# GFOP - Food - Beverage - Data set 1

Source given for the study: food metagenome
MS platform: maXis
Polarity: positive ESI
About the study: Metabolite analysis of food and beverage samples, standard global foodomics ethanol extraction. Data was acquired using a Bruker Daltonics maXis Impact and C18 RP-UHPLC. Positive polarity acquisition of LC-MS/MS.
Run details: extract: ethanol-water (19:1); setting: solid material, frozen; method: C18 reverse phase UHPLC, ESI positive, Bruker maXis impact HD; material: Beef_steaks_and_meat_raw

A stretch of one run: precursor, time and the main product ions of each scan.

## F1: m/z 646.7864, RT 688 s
strong (>30%): 264.2645 331.2039 447.2902 563.3846

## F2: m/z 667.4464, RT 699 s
strong (>30%): 667.4432
medium (5-30%): 342.2253 380.2446 510.3233 649.4121 651.7762

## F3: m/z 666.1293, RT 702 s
strong (>30%): 409.2615 533.3327

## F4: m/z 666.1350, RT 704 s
strong (>30%): 158.9663 438.2935 438.7908 533.3211 651.4301 651.7697 652.1006

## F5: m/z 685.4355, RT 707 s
strong (>30%): 685.4360
weak (<5%): 683.4340

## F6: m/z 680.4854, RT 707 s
strong (>30%): 495.2653 551.3286 552.3353 607.3896 608.3904 663.4526 664.4594
medium (5-30%): 439.2075 496.2734 665.4602

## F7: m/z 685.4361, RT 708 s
strong (>30%): 685.4359

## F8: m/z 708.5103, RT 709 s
strong (>30%): 495.2670 551.3260 552.3324 607.3893 608.3964 663.4540 664.4558
medium (5-30%): 439.2051 496.2690 665.4584

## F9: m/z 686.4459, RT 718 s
strong (>30%): 686.4467
medium (5-30%): 158.9657 559.5133 615.5104 670.7845 671.1080 683.4297
weak (<5%): 467.3077 616.4947 617.5074

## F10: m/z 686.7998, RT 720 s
strong (>30%): 686.8010
medium (5-30%): 438.2831

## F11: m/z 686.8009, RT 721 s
strong (>30%): 686.7987
medium (5-30%): 438.2896 496.3221 559.5249 563.3770 683.4315 684.4554

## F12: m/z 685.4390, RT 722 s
strong (>30%): 685.4372
medium (5-30%): 563.3629

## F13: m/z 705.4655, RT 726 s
strong (>30%): 705.4662
medium (5-30%): 394.2376 533.3347 591.3702 690.4565

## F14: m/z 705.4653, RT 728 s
strong (>30%): 705.4633
medium (5-30%): 423.2652 452.2920 641.5187 649.4106 690.1317 690.4662

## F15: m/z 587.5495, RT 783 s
strong (>30%): 587.5485
weak (<5%): 158.9639
